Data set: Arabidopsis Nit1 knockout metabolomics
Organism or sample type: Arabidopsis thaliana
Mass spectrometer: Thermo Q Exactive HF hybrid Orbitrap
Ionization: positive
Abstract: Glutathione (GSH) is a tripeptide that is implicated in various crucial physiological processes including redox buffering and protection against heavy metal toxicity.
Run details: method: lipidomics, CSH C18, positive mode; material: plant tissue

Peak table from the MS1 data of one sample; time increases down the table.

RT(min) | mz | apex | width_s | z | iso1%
4.30 | 153.372 | 2.5e6 | 2 | - | -
4.30 | 862.641 | 2.1e6 | 3 | - | -
4.30 | 304.212 | 2.0e6 | 6 | - | -
4.30 | 497.311 | 2.0e6 | 2 | - | -
4.30 | 261.222 | 1.6e6 | 2 | - | -
4.30 | 543.406 | 1.3e6 | 2 | - | -
4.30 | 198.890 | 5.4e5 | 2 | - | -
4.30 | 630.508 | 2.9e6 | 3 | 1 | 25
4.32 | 431.352 | 8.8e5 | 2 | - | -
4.32 | 819.572 | 2.9e6 | 6 | - | -
4.32 | 190.629 | 2.1e6 | 3 | - | -
4.32 | 143.369 | 2.0e6 | 3 | - | -
4.32 | 417.316 | 1.4e6 | 2 | - | -
4.32 | 143.373 | 1.3e6 | 3 | - | -
4.32 | 190.880 | 1.1e6 | 3 | - | -
4.32 | 311.259 | 7.8e5 | 2 | - | -
4.32 | 143.620 | 6.9e5 | 2 | - | -
4.32 | 185.632 | 6.9e5 | 2 | - | -
4.33 | 425.802 | 4.8e6 | 2 | 2 | 64
4.33 | 918.615 | 2.3e6 | 3 | 1 | 68
4.33 | 767.485 | 1.8e6 | 2 | 1 | 53
4.33 | 190.634 | 1.4e6 | 3 | - | -
4.33 | 219.048 | 8.0e5 | 5 | - | -
4.33 | 190.885 | 6.8e5 | 2 | - | -
4.34 | 556.458 | 2.1e6 | 3 | 1 | 42
4.34 | 213.136 | 7.0e5 | 2 | - | -
4.35 | 790.563 | 2.5e6 | 2 | 1 | 53
4.35 | 857.517 | 7.8e5 | 4 | - | -
4.35 | 143.873 | 6.9e5 | 2 | - | -
4.35 | 569.436 | 6.6e5 | 3 | - | -
4.35 | 747.607 | 5.8e5 | 2 | - | -
4.35 | 143.877 | 5.1e5 | 3 | - | -
4.36 | 447.348 | 7.9e5 | 4 | - | -
4.36 | 800.544 | 6.2e5 | 2 | - | -
4.37 | 141.001 | 3.7e6 | 12 | - | -
4.37 | 232.120 | 1.0e6 | 2 | - | -
4.37 | 216.095 | 8.9e5 | 14 | - | -
4.37 | 233.112 | 5.8e5 | 9 | - | -
4.38 | 184.624 | 3.2e6 | 3 | 2 | 12
4.38 | 184.629 | 2.2e6 | 3 | - | -
4.38 | 774.565 | 1.9e6 | 2 | - | -
4.38 | 597.488 | 1.5e6 | 3 | 1 | 43
4.38 | 184.874 | 1.4e6 | 3 | - | -
4.38 | 184.880 | 9.4e5 | 3 | - | -
4.38 | 862.571 | 7.9e5 | 4 | 1 | 68
4.38 | 641.515 | 3.0e6 | 2 | 1 | 45
4.38 | 752.522 | 2.7e6 | 2 | 1 | 36
4.38 | 549.488 | 1.3e6 | 2 | 1 | 33
4.38 | 445.368 | 8.3e5 | 5 | - | -
4.38 | 554.515 | 6.4e5 | 2 | - | -
4.38 | 790.539 | 6.0e5 | 3 | 1 | 71
4.38 | 575.464 | 5.8e5 | 2 | - | -
4.38 | 538.219 | 5.2e5 | 2 | - | -
4.39 | 760.487 | 2.5e6 | 2 | 1 | 51
4.39 | 944.631 | 2.4e6 | 2 | 1 | 48
4.39 | 930.616 | 1.7e6 | 3 | 1 | 61
4.39 | 341.306 | 1.5e6 | 3 | 1 | 31
4.39 | 411.786 | 1.3e6 | 4 | 2 | 55
4.39 | 926.536 | 8.3e5 | 4 | 1 | 69
4.39 | 427.379 | 7.3e5 | 2 | - | -
4.39 | 702.552 | 7.1e5 | 3 | 1 | 42
4.39 | 159.011 | 5.9e5 | 15 | - | -
4.39 | 854.628 | 5.8e5 | 4 | - | -
4.40 | 438.504 | 1.2e6 | 3 | 1 | 37
4.40 | 702.506 | 8.0e5 | 5 | 1 | 51
4.40 | 200.074 | 6.9e5 | 13 | - | -
4.41 | 822.565 | 3.1e6 | 4 | 1 | 50
4.41 | 935.572 | 2.7e6 | 3 | 1 | 45
4.41 | 949.588 | 1.5e6 | 3 | 1 | 46
4.41 | 601.484 | 6.1e5 | 3 | - | -
4.42 | 785.519 | 3.8e6 | 3 | 1 | 51
4.42 | 905.581 | 2.1e6 | 3 | 1 | 45
4.42 | 771.502 | 1.2e6 | 3 | 1 | 45
4.42 | 878.577 | 8.1e5 | 5 | 1 | 55
4.42 | 808.592 | 5.5e5 | 2 | - | -
4.42 | 911.572 | 1.7e6 | 3 | 1 | 58
4.42 | 728.525 | 5.9e5 | 3 | 1 | 41
4.44 | 324.217 | 2.3e6 | 10 | 1 | 21
4.44 | 392.288 | 1.7e6 | 15 | 1 | 14
4.44 | 301.141 | 1.4e6 | 6 | 1 | 19
4.44 | 782.497 | 1.3e6 | 3 | 1 | 49
4.44 | 719.463 | 8.9e5 | 4 | - | -
4.44 | 436.343 | 7.1e5 | 9 | 1 | 27
4.44 | 671.466 | 6.4e5 | 7 | 1 | 48
4.44 | 769.489 | 5.6e5 | 4 | 1 | 48
4.45 | 700.493 | 5.1e6 | 3 | 1 | 43
4.45 | 236.168 | 1.7e6 | 13 | - | -
4.45 | 759.503 | 1.5e6 | 3 | - | -
4.45 | 599.504 | 1.0e6 | 6 | 1 | 48
4.45 | 366.264 | 9.3e5 | 11 | 1 | 24
4.45 | 693.448 | 8.6e5 | 4 | 1 | 38
4.45 | 206.090 | 7.6e5 | 13 | - | -
4.45 | 478.390 | 6.6e5 | 9 | 1 | 24
4.45 | 188.055 | 5.2e5 | 10 | - | -
4.45 | 770.579 | 1.2e6 | 3 | 1 | 51
4.45 | 156.113 | 7.8e5 | 12 | - | -
4.45 | 187.058 | 6.2e5 | 9 | - | -
4.45 | 242.121 | 5.1e5 | 9 | - | -
4.46 | 563.468 | 1.4e6 | 3 | 1 | 35
4.46 | 697.482 | 8.7e5 | 6 | 1 | 36
4.46 | 350.255 | 6.3e5 | 11 | - | -
4.46 | 916.608 | 5.7e5 | 3 | 1 | 34
4.46 | 928.555 | 5.2e5 | 3 | 1 | 50
4.47 | 762.554 | 2.6e6 | 3 | 1 | 60
4.47 | 187.062 | 8.3e5 | 13 | - | -
4.47 | 923.601 | 6.2e5 | 3 | 1 | 65
4.47 | 767.507 | 5.7e5 | 3 | 1 | 48
4.48 | 750.530 | 1.4e6 | 3 | 1 | 39
4.48 | 561.488 | 1.4e6 | 3 | 1 | 46
4.48 | 300.145 | 9.1e5 | 13 | - | -
4.48 | 867.528 | 6.1e5 | 2 | 1 | 62
4.48 | 547.473 | 6.0e5 | 3 | 1 | 37
4.48 | 205.086 | 5.1e6 | 15 | - | -
4.48 | 531.408 | 2.8e6 | 3 | 1 | 31
4.48 | 395.331 | 9.8e5 | 3 | 1 | 42
4.48 | 160.076 | 6.2e5 | 3 | - | -
4.49 | 872.602 | 2.8e6 | 3 | 1 | 57
4.49 | 726.508 | 2.0e6 | 4 | 1 | 48
4.49 | 630.511 | 1.2e6 | 4 | 1 | 38
4.49 | 607.435 | 8.9e5 | 2 | 1 | 46
4.49 | 612.535 | 7.5e5 | 6 | - | -
4.49 | 816.651 | 6.7e5 | 5 | 1 | 73
4.50 | 906.617 | 1.4e6 | 3 | 1 | 61
4.50 | 585.451 | 6.0e5 | 3 | 1 | 38
4.50 | 769.500 | 4.2e6 | 4 | 1 | 45
4.50 | 199.189 | 1.8e6 | 16 | - | -
4.50 | 970.647 | 1.0e6 | 3 | 1 | 54
4.50 | 543.493 | 7.1e5 | 6 | 1 | 44
4.51 | 424.794 | 2.2e6 | 4 | 2 | 53
4.51 | 591.499 | 1.1e6 | 3 | - | -
4.52 | 397.347 | 3.8e6 | 3 | 1 | 30
4.52 | 786.504 | 1.9e6 | 4 | 1 | 51
4.52 | 409.383 | 1.2e6 | 2 | 1 | 32
4.52 | 694.600 | 5.5e5 | 3 | 1 | 51
4.53 | 444.420 | 2.6e6 | 3 | 1 | 32
4.53 | 214.078 | 1.2e6 | 16 | - | -
4.53 | 214.102 | 1.2e6 | 12 | - | -
4.53 | 734.580 | 8.3e5 | 3 | 1 | 31
4.53 | 159.031 | 7.6e5 | 12 | - | -
4.53 | 789.515 | 6.8e5 | 2 | - | -
4.53 | 806.578 | 6.0e5 | 3 | 1 | 70
4.53 | 417.337 | 5.8e5 | 3 | - | -
4.53 | 601.519 | 3.7e6 | 4 | 1 | 40
4.53 | 429.373 | 1.5e6 | 4 | 1 | 39
4.53 | 861.550 | 1.5e6 | 3 | 1 | 43
4.53 | 445.368 | 1.0e6 | 5 | 1 | 34
4.53 | 406.794 | 6.5e5 | 4 | - | -
4.53 | 909.501 | 5.1e5 | 3 | 1 | 83
4.54 | 878.577 | 2.9e6 | 4 | 1 | 47
4.54 | 796.596 | 2.4e6 | 2 | 1 | 55
4.54 | 194.154 | 1.9e6 | 16 | - | -
4.54 | 806.534 | 7.4e5 | 5 | - | -
4.54 | 938.593 | 6.6e5 | 5 | - | -
4.55 | 563.468 | 3.0e6 | 3 | 1 | 38
4.55 | 718.539 | 1.2e6 | 2 | - | -
4.55 | 385.347 | 9.2e5 | 3 | - | -
4.55 | 307.227 | 6.0e5 | 2 | - | -
4.56 | 337.274 | 2.1e6 | 3 | - | -
4.56 | 810.572 | 2.1e6 | 3 | 1 | 45
4.56 | 309.242 | 1.6e6 | 2 | - | -
4.56 | 403.771 | 1.3e6 | 3 | 2 | 42
4.56 | 192.137 | 1.1e6 | 3 | - | -
4.56 | 192.142 | 6.5e5 | 3 | - | -
4.56 | 571.472 | 2.1e6 | 3 | 1 | 52
4.57 | 756.945 | 1.7e6 | 3 | - | -
4.58 | 125.000 | 1.3e6 | 4 | - | -
4.58 | 184.074 | 4.8e6 | 5 | - | -
4.58 | 189.642 | 1.8e6 | 4 | - | -
4.58 | 311.259 | 1.2e6 | 4 | - | -
4.59 | 573.488 | 3.5e6 | 5 | - | -
4.59 | 304.213 | 2.0e6 | 7 | - | -
4.60 | 782.502 | 4.7e6 | 4 | - | -
4.60 | 233.153 | 2.5e6 | 3 | - | -
4.60 | 233.161 | 1.6e6 | 4 | - | -
4.60 | 233.405 | 1.4e6 | 3 | - | -
4.61 | 783.488 | 3.8e6 | 5 | - | -
4.61 | 233.411 | 7.2e5 | 3 | - | -
4.61 | 261.222 | 5.2e5 | 5 | - | -
4.62 | 574.492 | 1.7e6 | 3 | - | -
4.62 | 782.174 | 1.4e6 | 3 | - | -
4.62 | 589.518 | 5.1e5 | 2 | - | -
4.63 | 195.895 | 4.8e6 | 4 | - | -
4.63 | 937.586 | 4.4e6 | 3 | 1 | 61
4.63 | 786.531 | 3.4e6 | 3 | - | -
4.63 | 804.553 | 2.6e6 | 4 | 1 | 64
4.64 | 750.564 | 2.4e6 | 2 | - | -
4.65 | 570.510 | 4.3e6 | 2 | 1 | 39
4.65 | 806.533 | 3.7e6 | 2 | 1 | 43
4.65 | 963.604 | 3.3e6 | 2 | 1 | 54
4.65 | 599.502 | 1.7e6 | 3 | - | -
4.65 | 891.564 | 1.5e6 | 4 | 1 | 45
4.65 | 787.531 | 1.5e6 | 4 | - | -
4.65 | 232.120 | 1.3e6 | 2 | - | -
4.65 | 339.290 | 1.3e6 | 2 | - | -
4.65 | 239.658 | 7.1e5 | 2 | - | -
4.65 | 413.802 | 2.7e6 | 3 | 2 | 59
4.66 | 198.892 | 3.3e6 | 3 | - | -
4.66 | 777.553 | 2.6e6 | 3 | 1 | 65
4.66 | 821.589 | 2.4e6 | 4 | - | -
4.66 | 137.369 | 1.5e6 | 3 | - | -
